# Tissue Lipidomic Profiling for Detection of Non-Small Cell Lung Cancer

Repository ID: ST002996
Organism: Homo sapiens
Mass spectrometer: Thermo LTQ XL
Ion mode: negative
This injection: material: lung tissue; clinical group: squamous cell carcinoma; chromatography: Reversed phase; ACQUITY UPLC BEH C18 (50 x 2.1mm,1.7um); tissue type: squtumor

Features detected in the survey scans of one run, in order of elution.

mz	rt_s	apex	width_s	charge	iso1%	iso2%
981.687	811	5.1e4	6	-	-	-
856.615	812	5.2e5	17	-	-	-
896.641	812	5.0e5	12	1	61	24
920.677	812	3.8e5	9	1	48	-
866.589	812	2.7e5	21	1	45	-
810.529	812	2.5e5	29	-	-	-
863.566	812	2.5e5	34	-	-	-
792.555	812	2.4e5	32	-	-	-
894.623	812	2.3e5	9	1	53	-
927.678	812	1.9e5	9	-	-	-
882.623	812	1.6e5	31	1	57	-
837.549	812	1.4e5	23	-	-	-
316.739	812	1.2e5	29	-	-	-
821.528	812	1.2e5	16	-	-	-
919.628	812	1.1e5	15	-	-	-
1198.804	812	1.1e5	7	1	83	-
611.545	812	8.7e4	31	-	-	-
820.588	812	7.0e4	12	-	-	-
308.984	812	6.4e4	13	-	-	-
838.561	813	4.1e5	37	1	46	-
814.561	813	2.4e5	18	-	-	-
888.570	813	2.1e5	30	-	-	-
726.545	813	1.8e5	41	-	-	-
865.580	813	1.4e5	30	-	-	-
834.530	813	1.2e5	22	-	-	-
908.639	813	8.4e4	12	-	-	-
280.093	813	6.9e4	10	-	-	-
215.837	813	6.6e4	21	-	-	-
157.040	813	5.7e4	9	-	-	-
1187.750	815	4.0e5	19	1	74	-
700.530	815	3.4e5	43	-	-	-
694.629	815	3.1e5	10	-	-	-
777.564	815	2.9e5	40	-	-	-
775.550	815	2.8e5	32	-	-	-
1070.677	815	1.1e5	21	-	-	-
862.556	815	9.6e4	24	-	-	-
218.051	815	9.0e4	19	-	-	-
695.596	816	5.0e5	14	-	-	-
668.576	816	3.9e5	13	-	-	-
727.621	816	3.8e5	13	1	58	-
219.045	816	3.5e5	34	-	-	-
694.599	816	3.4e5	9	-	-	-
700.603	816	3.0e5	7	1	62	33
786.530	816	2.5e5	39	1	48	-
761.611	816	2.4e5	8	-	-	-
610.542	816	1.8e5	29	-	-	-
900.668	816	1.2e5	10	1	84	-
166.040	816	7.9e4	15	-	-	-
778.618	817	5.1e5	8	1	56	-
887.565	817	3.8e5	31	-	-	-
669.579	817	3.8e5	10	1	38	-
720.577	817	3.4e5	7	1	43	-
877.702	817	3.3e5	9	1	40	-
1004.727	817	2.8e5	8	1	54	-
642.560	817	1.6e5	7	-	-	-
914.586	817	1.4e5	30	-	-	-
785.653	817	1.3e5	12	-	-	-
736.646	817	9.3e4	6	-	-	-
776.603	818	4.5e5	8	1	45	-
684.616	818	3.5e5	10	1	46	-
662.610	818	1.8e5	13	-	-	-
864.571	818	1.5e5	44	-	-	-
1093.665	818	8.6e4	13	-	-	-
609.558	818	8.1e4	14	-	-	-
663.569	818	6.9e4	12	-	-	-
169.086	818	6.8e4	8	-	-	-
820.639	819	2.0e5	20	1	37	-
165.040	819	8.5e4	10	-	-	-
1196.791	819	8.1e4	6	-	-	-
721.612	819	8.1e4	14	-	-	-
165.019	819	7.4e4	21	-	-	-
239.059	819	6.2e4	10	-	-	-
812.545	820	3.0e5	35	-	-	-
948.707	820	1.9e5	14	1	63	-
988.696	820	1.0e5	12	-	-	-
223.028	820	8.4e4	7	-	-	-
163.014	820	6.9e4	10	-	-	-
896.678	822	5.5e5	8	1	58	-
699.590	822	4.9e5	8	1	44	-
129.018	822	4.4e5	38	-	-	-
725.606	822	4.0e5	12	1	56	-
875.691	822	2.9e5	7	1	58	-
850.630	822	2.6e5	23	1	60	-
672.572	822	2.6e5	8	1	61	-
750.586	822	2.3e5	8	-	-	-
290.069	822	2.2e5	22	-	-	-
696.596	822	2.1e5	14	-	-	-
760.513	822	2.0e5	15	1	71	-
811.533	822	1.3e5	28	-	-	-
890.694	822	8.9e4	5	-	-	-
932.625	822	7.7e4	53	-	-	-
136.890	822	6.5e4	5	-	-	-
176.046	822	6.5e4	7	-	-	-
648.914	822	6.2e4	7	-	-	-
1034.737	823	3.8e5	8	1	66	40
698.587	823	3.4e5	12	-	-	-
1098.709	823	2.8e5	7	1	60	-
1174.738	823	2.5e5	7	1	56	-
134.893	823	2.0e5	10	-	-	-
764.507	823	1.5e5	7	-	-	-
1014.702	823	1.5e5	8	-	-	-
636.594	823	1.4e5	9	-	-	-
701.534	823	1.2e5	43	-	-	-
790.521	823	1.2e5	9	-	-	-
900.608	823	1.1e5	9	-	-	-
711.560	823	1.1e5	5	-	-	-
280.093	823	1.0e5	8	-	-	-
294.179	823	9.3e4	139	-	-	-
812.619	823	9.2e4	12	-	-	-
180.859	823	9.1e4	7	-	-	-
963.688	823	7.8e4	5	-	-	-
323.079	823	7.1e4	30	-	-	-
160.014	823	6.7e4	27	-	-	-
181.077	823	6.3e4	13	-	-	-
730.576	824	5.1e5	9	1	41	-
898.693	824	4.1e5	17	-	-	-
469.021	824	3.2e5	9	-	-	-
139.006	824	1.9e5	69	-	-	-
868.689	824	1.9e5	7	1	55	-
784.616	824	1.5e5	14	-	-	-
426.126	824	1.2e5	13	-	-	-
149.035	824	9.5e4	86	-	-	-
824.579	824	9.5e4	6	-	-	-
470.127	824	8.7e4	19	-	-	-
700.909	824	8.7e4	13	-	-	-
786.602	825	1.5e5	8	-	-	-
1148.725	825	1.1e5	7	1	85	-
265.148	825	1.1e5	37	-	-	-
299.919	825	1.0e5	13	-	-	-
1170.768	825	1.0e5	7	-	-	-
131.202	825	8.4e4	7	-	-	-
131.199	825	7.9e4	5	-	-	-
251.035	825	6.7e4	7	-	-	-
187.062	825	6.0e4	8	-	-	-
624.594	826	3.4e5	8	1	33	-
745.634	826	2.4e5	5	-	-	-
718.615	826	1.5e5	5	-	-	-
1092.662	826	1.2e5	17	-	-	-
531.174	826	1.1e5	12	-	-	-
239.028	826	1.1e5	16	-	-	-
1134.788	826	1.0e5	5	-	-	-
181.079	826	8.7e4	15	-	-	-
260.983	826	6.0e4	7	-	-	-
186.066	826	6.0e4	9	-	-	-
728.643	827	4.6e5	7	1	50	-
796.629	827	2.5e5	12	-	-	-
911.662	827	1.3e5	16	-	-	-
956.659	827	8.8e4	5	-	-	-
783.611	829	4.7e5	14	-	-	-
1044.759	829	1.6e5	8	1	71	-
681.623	829	1.1e5	5	-	-	-
101.023	829	1.0e5	51	-	-	-
199.062	829	6.3e4	9	-	-	-
1190.771	830	1.5e5	22	-	-	-
101.632	830	7.7e4	8	-	-	-
836.682	831	2.7e5	10	-	-	-
734.630	831	2.0e5	10	-	-	-
133.013	831	1.9e5	14	-	-	-
848.696	831	1.4e5	8	-	-	-
693.122	831	9.8e4	10	-	-	-
174.030	831	8.6e4	29	-	-	-
101.633	831	8.5e4	12	-	-	-
113.194	831	7.8e4	7	-	-	-
696.634	832	3.6e5	7	-	-	-
173.156	832	3.4e5	9	-	-	-
689.621	832	1.8e5	9	-	-	-
173.407	832	1.7e5	8	-	-	-
197.066	832	1.3e5	217	-	-	-
810.632	832	1.2e5	13	-	-	-
1086.730	832	1.0e5	13	-	-	-
943.655	832	1.0e5	9	-	-	-
214.925	832	8.7e4	6	-	-	-
209.066	832	8.5e4	26	-	-	-
269.212	832	8.3e4	9	-	-	-
125.023	832	5.4e4	10	-	-	-
1189.767	833	2.3e5	21	-	-	-
899.697	833	2.2e5	27	-	-	-
775.633	833	2.2e5	8	1	53	-
722.631	833	2.1e5	9	-	-	-
903.721	833	1.7e5	12	-	-	-
145.051	833	1.5e5	43	-	-	-
730.648	833	1.4e5	8	-	-	-
826.677	833	1.4e5	10	-	-	-
663.569	833	1.1e5	10	-	-	-
166.652	833	1.0e5	6	-	-	-
117.019	833	8.1e4	20	-	-	-
123.019	833	7.3e4	37	-	-	-
620.598	834	5.5e5	8	1	53	-
786.626	834	3.3e5	9	1	51	-
876.682	834	2.6e5	14	-	-	-
837.685	834	1.6e5	9	-	-	-
648.915	834	1.0e5	21	-	-	-
948.709	834	8.8e4	13	-	-	-
223.133	835	8.8e4	7	-	-	-
609.558	835	7.4e4	24	-	-	-
696.612	837	2.9e5	19	-	-	-
929.687	837	2.2e5	18	-	-	-
735.627	837	1.5e5	13	-	-	-
766.618	837	1.5e5	8	-	-	-
792.555	837	9.1e4	8	-	-	-
